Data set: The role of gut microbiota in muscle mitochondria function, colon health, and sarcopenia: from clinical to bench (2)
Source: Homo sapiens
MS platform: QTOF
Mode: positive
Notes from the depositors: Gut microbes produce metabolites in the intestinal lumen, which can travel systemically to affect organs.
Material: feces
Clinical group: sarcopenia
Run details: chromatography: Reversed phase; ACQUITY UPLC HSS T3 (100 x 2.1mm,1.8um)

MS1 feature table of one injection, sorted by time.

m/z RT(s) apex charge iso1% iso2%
223.1 269 2.7e2 - - -
315.1 270 1.6e3 - - -
236.1 270 1.0e3 - - -
453.2 270 9.1e2 - - -
792.9 270 7.8e2 - - -
220.1 270 7.0e2 - - -
787.9 270 7.0e2 - - -
275.1 270 6.0e2 - - -
176.1 270 5.2e2 - - -
795.4 270 3.6e2 - - -
225.1 270 1.5e3 - - -
265.1 270 9.6e2 - - -
787.4 270 9.1e2 1 37 -
793.4 270 6.2e2 - - -
680.4 270 5.9e2 - - -
146.1 271 8.1e2 - - -
306.3 271 5.5e2 - - -
397.2 271 4.3e2 - - -
517.2 271 4.1e2 - - -
130.2 271 2.8e2 - - -
314.2 271 5.9e2 - - -
809.9 271 5.0e2 - - -
189.1 271 4.8e2 - - -
136.1 272 2.1e3 - - -
377.1 272 1.9e3 - - -
809.4 272 6.6e2 1 46 -
544.3 272 3.9e2 - - -
807.0 272 2.3e3 1 41 -
807.5 272 2.1e3 1 18 -
307.2 272 1.4e3 - - -
502.3 272 5.6e2 - - -
815.0 272 5.3e2 - - -
815.4 272 3.8e2 - - -
542.3 272 3.2e2 - - -
227.1 273 5.6e2 - - -
544.0 273 4.2e2 - - -
705.4 273 4.2e2 - - -
295.2 273 3.4e2 - - -
367.2 273 1.7e3 - - -
309.2 273 7.0e2 - - -
362.3 273 5.6e2 - - -
267.1 273 4.3e2 - - -
557.0 273 4.0e2 - - -
211.1 273 4.0e2 - - -
100.0 273 2.9e2 - - -
87.0 273 2.8e2 - - -
827.0 274 2.2e3 1 17 -
829.5 274 2.0e3 1 17 30
609.3 274 5.0e2 - - -
837.0 274 4.9e2 - - -
383.2 274 4.0e2 - - -
558.7 274 3.7e2 - - -
365.2 274 3.5e2 - - -
418.2 274 3.1e2 - - -
837.5 274 3.1e2 - - -
262.2 274 2.8e2 - - -
711.4 274 9.4e2 - - -
832.0 274 5.2e2 - - -
407.2 274 4.1e2 - - -
316.2 274 4.0e2 - - -
309.2 275 6.7e2 - - -
448.2 275 3.1e2 - - -
721.3 275 1.4e3 1 32 -
329.1 275 4.4e2 - - -
156.0 275 3.7e2 - - -
389.1 276 1.7e3 - - -
851.0 276 1.6e3 1 35 -
848.5 276 1.5e3 1 49 -
849.0 276 1.4e3 - - -
226.1 276 6.9e2 - - -
301.1 276 6.2e2 - - -
395.2 276 4.5e2 - - -
853.5 276 4.3e2 - - -
292.2 276 4.3e2 - - -
854.0 276 4.1e2 - - -
851.5 276 1.1e3 - - -
349.2 276 1.0e3 - - -
333.1 276 5.3e2 - - -
81.1 276 3.9e2 - - -
707.3 276 3.2e2 - - -
181.0 277 1.9e3 - - -
224.1 277 1.7e3 - - -
216.0 277 1.4e3 - - -
371.2 277 1.1e3 - - -
871.0 277 1.1e3 - - -
175.0 277 1.0e3 - - -
235.0 277 9.9e2 - - -
659.3 277 8.6e2 - - -
301.2 277 6.8e2 - - -
333.0 277 6.3e2 - - -
637.3 277 6.1e2 - - -
689.3 277 6.0e2 - - -
245.1 277 4.5e2 - - -
323.2 277 4.0e2 - - -
233.0 277 3.6e2 - - -
223.1 277 3.0e2 - - -
873.0 277 1.1e3 1 37 -
873.5 277 8.1e2 - - -
166.1 277 6.6e2 - - -
151.1 277 6.2e2 - - -
382.1 277 4.5e2 - - -
133.1 277 4.0e2 - - -
669.3 278 1.9e3 1 35 15
420.2 278 1.7e3 1 26 -
870.5 278 1.0e3 1 50 -
212.1 278 6.5e2 - - -
305.2 278 6.5e2 - - -
309.2 278 4.1e2 - - -
253.1 278 4.0e2 - - -
875.5 278 3.5e2 - - -
194.1 278 3.3e2 - - -
235.1 278 2.6e2 - - -
291.2 278 9.4e2 - - -
450.2 278 6.8e2 - - -
333.2 278 6.0e2 - - -
273.2 278 5.2e2 - - -
365.2 278 4.8e2 - - -
224.1 278 4.6e2 - - -
893.5 278 3.6e2 - - -
202.1 278 2.8e2 - - -
532.3 279 1.2e3 - - -
623.3 279 1.2e3 1 36 -
347.2 279 6.3e2 - - -
170.1 279 6.2e2 - - -
739.3 279 6.0e2 - - -
388.2 279 5.7e2 - - -
895.0 279 5.7e2 1 62 -
719.4 279 2.0e3 1 40 -
194.1 279 1.1e3 - - -
243.2 279 8.0e2 - - -
893.0 279 6.6e2 - - -
895.5 279 6.2e2 - - -
126.1 279 3.7e2 - - -
212.1 280 2.1e3 - - -
759.4 280 1.7e3 - - -
591.3 280 1.6e3 1 30 -
491.3 280 1.0e3 - - -
737.4 280 8.5e2 - - -
407.2 280 7.8e2 - - -
892.5 280 6.8e2 - - -
152.1 280 5.3e2 - - -
222.1 280 4.9e2 - - -
174.0 280 3.4e2 - - -
303.1 280 6.0e2 - - -
615.3 281 6.2e2 - - -
183.1 281 4.5e2 - - -
94.0 281 3.0e2 - - -
317.2 282 8.4e2 - - -
319.2 285 1.1e3 - - -
581.4 285 7.5e2 - - -
521.3 285 3.4e2 - - -
130.2 286 2.6e2 - - -
647.3 287 1.5e3 1 39 -
967.5 288 7.0e2 - - -
953.5 288 5.4e2 - - -
375.2 288 3.3e2 - - -
679.3 289 2.1e3 1 35 -
359.1 289 2.1e3 1 20 -
353.2 289 1.8e3 - - -
196.1 289 1.3e3 - - -
303.2 289 9.5e2 - - -
168.1 289 6.5e2 - - -
673.4 289 5.5e2 - - -
293.2 289 4.9e2 - - -
108.1 289 4.1e2 - - -
178.1 289 3.3e2 - - -
703.4 289 2.0e3 - - -
725.4 289 1.1e3 - - -
383.2 290 1.0e3 - - -
258.1 290 9.9e2 - - -
624.3 290 3.0e2 - - -
107.1 291 3.5e2 - - -
369.2 292 3.9e2 - - -
83.0 292 3.3e2 - - -
612.3 293 8.1e2 - - -
207.2 293 4.1e2 - - -
349.2 293 3.2e2 - - -
185.1 293 2.3e3 - - -
100.0 293 3.2e2 - - -
174.0 293 3.0e2 - - -
405.2 294 8.9e2 - - -
627.4 294 7.4e2 - - -
237.1 294 3.5e2 - - -
611.3 294 2.3e3 - - -
336.2 294 2.0e3 - - -
755.4 294 1.8e3 1 36 -
232.1 294 1.1e3 - - -
345.1 294 6.9e2 - - -
136.1 294 5.3e2 - - -
393.2 294 3.6e2 - - -
739.4 295 1.3e3 1 39 -
653.4 295 8.0e2 - - -
263.1 295 8.0e2 - - -
685.4 295 8.0e2 - - -
143.0 295 4.1e2 - - -
187.1 295 3.3e2 - - -
701.4 296 2.3e3 1 33 -
333.2 296 1.9e3 - - -
723.4 296 1.9e3 1 33 -
319.2 296 1.7e3 1 19 -
